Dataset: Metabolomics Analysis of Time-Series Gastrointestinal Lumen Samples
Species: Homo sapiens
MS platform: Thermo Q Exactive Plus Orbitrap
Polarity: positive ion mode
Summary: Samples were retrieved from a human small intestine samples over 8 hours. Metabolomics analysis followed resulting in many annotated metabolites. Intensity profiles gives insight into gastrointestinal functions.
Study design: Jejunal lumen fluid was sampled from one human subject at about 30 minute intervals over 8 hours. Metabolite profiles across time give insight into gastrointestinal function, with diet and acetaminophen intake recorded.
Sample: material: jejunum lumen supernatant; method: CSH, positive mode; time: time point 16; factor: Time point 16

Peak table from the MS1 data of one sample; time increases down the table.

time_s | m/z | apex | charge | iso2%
336 | 818.641 | 4.5e5 | 1 | -
336 | 760.192 | 4.4e5 | 2 | -
336 | 304.177 | 3.2e5 | - | -
336 | 1199.778 | 3.1e5 | 1 | -
336 | 214.071 | 2.9e5 | - | -
336 | 190.645 | 2.8e5 | - | -
336 | 761.968 | 2.6e5 | - | -
336 | 195.639 | 2.1e5 | - | -
336 | 190.650 | 1.7e5 | - | -
336 | 195.644 | 1.1e5 | - | -
336 | 785.581 | 4.9e5 | - | -
336 | 1162.362 | 4.3e5 | 2 | -
337 | 214.113 | 1.9e5 | - | -
337 | 1542.151 | 7.5e5 | 1 | 47
337 | 798.544 | 6.0e5 | 1 | -
337 | 840.530 | 3.4e5 | - | -
337 | 816.565 | 2.3e5 | 2 | -
337 | 851.059 | 1.8e5 | - | -
337 | 884.552 | 1.5e5 | 2 | -
338 | 214.145 | 5.6e5 | - | -
338 | 842.530 | 2.2e5 | 1 | -
338 | 225.197 | 1.8e5 | - | -
338 | 913.532 | 1.5e5 | - | -
338 | 198.177 | 3.0e5 | - | -
338 | 214.958 | 1.8e5 | - | -
338 | 918.545 | 4.3e5 | 1 | -
338 | 841.532 | 2.4e5 | - | -
338 | 986.532 | 1.5e5 | - | -
339 | 214.151 | 4.7e5 | - | -
339 | 180.160 | 1.5e5 | - | -
339 | 795.578 | 1.3e5 | - | -
339 | 159.027 | 1.3e5 | - | -
339 | 746.572 | 4.7e5 | 1 | -
339 | 522.599 | 4.4e5 | 1 | -
339 | 832.586 | 4.4e5 | - | -
339 | 130.162 | 1.4e5 | - | -
340 | 224.202 | 2.0e5 | - | -
340 | 566.483 | 4.3e5 | 1 | -
340 | 561.528 | 1.7e5 | 1 | -
340 | 196.181 | 1.6e5 | - | -
340 | 214.118 | 1.5e5 | - | -
341 | 808.586 | 8.8e5 | 1 | -
341 | 876.574 | 2.8e5 | 1 | -
341 | 833.590 | 1.7e5 | - | -
341 | 198.197 | 1.5e5 | - | -
342 | 142.004 | 3.8e5 | - | -
342 | 563.469 | 3.0e5 | 1 | -
342 | 153.139 | 1.8e5 | - | -
342 | 608.528 | 1.8e5 | - | -
342 | 214.064 | 1.7e5 | - | -
342 | 836.620 | 1.5e5 | 1 | -
342 | 315.211 | 1.4e5 | - | -
343 | 214.032 | 7.1e5 | - | -
343 | 214.113 | 1.8e5 | - | -
343 | 520.511 | 4.1e5 | 1 | -
343 | 167.155 | 1.3e5 | - | -
343 | 334.237 | 1.2e5 | - | -
344 | 789.614 | 2.0e5 | - | -
344 | 336.252 | 1.5e5 | - | -
344 | 435.323 | 5.8e5 | - | -
344 | 283.276 | 2.3e5 | - | -
344 | 294.244 | 1.4e5 | - | -
345 | 214.029 | 3.3e5 | - | -
345 | 196.160 | 1.6e5 | - | -
346 | 812.619 | 3.2e5 | - | -
346 | 800.665 | 1.5e5 | - | -
346 | 880.620 | 1.3e5 | - | -
346 | 416.375 | 1.2e5 | - | -
347 | 142.160 | 1.2e5 | - | -
347 | 158.035 | 1.2e5 | - | -
347 | 436.329 | 1.9e5 | - | -
348 | 449.339 | 3.0e5 | - | -
348 | 813.623 | 1.8e5 | - | -
348 | 494.413 | 1.7e5 | - | -
348 | 669.561 | 1.7e5 | 1 | -
348 | 745.625 | 1.5e5 | - | -
348 | 198.196 | 1.4e5 | - | -
348 | 924.585 | 1.1e5 | - | -
349 | 564.537 | 2.0e5 | 1 | -
349 | 214.066 | 1.3e5 | - | -
349 | 586.519 | 2.1e5 | 1 | -
349 | 158.191 | 1.3e5 | - | -
349 | 196.181 | 1.8e5 | - | -
349 | 213.228 | 1.5e5 | - | -
349 | 158.035 | 1.3e5 | - | -
349 | 346.882 | 1.2e5 | - | -
350 | 220.935 | 2.2e5 | - | -
350 | 211.194 | 1.4e5 | - | -
350 | 159.027 | 1.2e5 | - | -
351 | 144.175 | 1.5e5 | - | -
351 | 721.518 | 4.2e5 | 1 | -
351 | 941.710 | 3.4e5 | - | -
351 | 676.460 | 1.7e5 | - | -
351 | 936.754 | 1.3e5 | 1 | -
352 | 547.348 | 3.9e5 | 1 | -
352 | 198.177 | 2.4e5 | - | -
352 | 214.068 | 1.8e5 | - | -
352 | 422.328 | 1.5e5 | - | -
352 | 138.128 | 1.2e5 | - | -
352 | 610.417 | 1.1e5 | - | -
352 | 214.151 | 4.2e5 | 1 | -
352 | 603.314 | 1.5e5 | - | -
353 | 720.515 | 8.1e5 | - | -
353 | 675.456 | 3.0e5 | - | -
353 | 964.786 | 1.9e5 | 1 | -
353 | 800.620 | 1.9e5 | 1 | -
353 | 697.438 | 1.3e5 | - | -
353 | 748.546 | 1.3e5 | 1 | -
353 | 158.020 | 1.3e5 | - | -
354 | 278.895 | 1.6e5 | - | -
354 | 969.741 | 1.3e5 | - | -
354 | 214.120 | 1.2e5 | - | -
354 | 352.899 | 2.3e5 | - | -
354 | 638.611 | 1.2e5 | - | -
355 | 196.162 | 1.4e5 | - | -
355 | 422.884 | 1.3e5 | - | -
356 | 420.887 | 2.8e5 | - | -
356 | 424.898 | 1.7e5 | - | -
356 | 942.713 | 1.7e5 | - | -
356 | 796.585 | 1.3e5 | 1 | -
356 | 398.899 | 1.3e5 | - | -
356 | 721.563 | 7.4e5 | 1 | 12
356 | 720.593 | 6.0e5 | 1 | 9
356 | 540.537 | 4.6e5 | 1 | -
356 | 834.602 | 3.3e5 | 1 | -
356 | 668.622 | 3.2e5 | - | -
356 | 214.071 | 3.0e5 | - | -
356 | 582.596 | 2.7e5 | 1 | -
356 | 415.274 | 2.5e5 | - | -
356 | 616.536 | 2.5e5 | 1 | -
356 | 803.547 | 2.5e5 | - | -
356 | 318.242 | 2.4e5 | - | -
356 | 430.245 | 1.9e5 | - | -
356 | 553.371 | 1.8e5 | - | -
356 | 466.887 | 1.7e5 | - | -
356 | 218.921 | 1.6e5 | - | -
356 | 214.116 | 1.3e5 | - | -
356 | 669.561 | 1.3e5 | - | -
356 | 598.851 | 1.3e5 | - | -
356 | 604.531 | 1.2e5 | - | -
357 | 537.538 | 7.3e5 | 1 | -
357 | 214.145 | 5.5e5 | - | -
357 | 288.923 | 5.2e5 | - | -
357 | 562.520 | 3.6e5 | 1 | -
357 | 515.415 | 3.2e5 | 1 | -
357 | 559.520 | 2.6e5 | - | -
357 | 602.520 | 2.5e5 | 1 | -
357 | 624.643 | 2.5e5 | 1 | -
357 | 638.659 | 2.1e5 | 1 | -
357 | 608.879 | 1.6e5 | - | -
357 | 383.365 | 1.4e5 | - | -
357 | 187.062 | 3.2e5 | - | -
358 | 214.113 | 1.4e5 | - | -
358 | 362.928 | 5.0e5 | - | -
358 | 356.911 | 2.7e5 | - | -
358 | 540.892 | 2.3e5 | - | -
358 | 158.965 | 2.4e5 | - | -
358 | 214.068 | 1.5e5 | - | -
359 | 429.242 | 6.9e5 | - | -
359 | 430.915 | 5.2e5 | - | -
359 | 216.924 | 4.9e5 | - | -
359 | 747.612 | 3.6e5 | - | -
359 | 320.257 | 3.4e5 | 1 | -
359 | 472.904 | 2.7e5 | - | -
359 | 239.226 | 1.9e5 | - | -
359 | 196.160 | 1.6e5 | - | -
359 | 534.875 | 1.3e5 | - | -
359 | 159.027 | 1.2e5 | - | -
359 | 478.846 | 1.1e5 | - | -
359 | 225.210 | 2.7e5 | - | -
359 | 217.106 | 1.3e5 | - | -
359 | 252.047 | 1.2e5 | - | -
360 | 188.055 | 2.9e5 | - | -
360 | 294.940 | 2.2e5 | - | -
360 | 488.875 | 1.8e5 | - | -
360 | 187.058 | 2.1e5 | - | -
361 | 746.609 | 7.3e5 | - | -
361 | 1075.719 | 4.1e5 | 1 | -
361 | 214.110 | 2.8e5 | - | -
361 | 218.085 | 1.4e5 | - | -
361 | 186.222 | 1.4e5 | - | -
361 | 576.526 | 1.2e5 | - | -
362 | 1363.860 | 2.7e5 | - | -
362 | 768.589 | 5.8e5 | - | -
363 | 214.032 | 7.1e5 | - | -
363 | 792.609 | 4.8e5 | - | -
363 | 177.130 | 4.6e5 | - | -
363 | 153.070 | 3.7e5 | - | -
363 | 821.414 | 3.5e5 | 1 | -
363 | 152.063 | 7.3e5 | - | -
363 | 663.140 | 5.0e5 | - | -
363 | 754.429 | 4.8e5 | - | -
363 | 764.187 | 1.7e5 | - | -
363 | 177.381 | 1.6e5 | - | -
363 | 188.139 | 1.4e5 | - | -
363 | 233.037 | 5.8e5 | - | -
363 | 1398.992 | 3.9e5 | 1 | -
363 | 187.893 | 3.9e5 | - | -
363 | 680.801 | 1.9e5 | - | -
363 | 168.058 | 1.9e5 | - | -
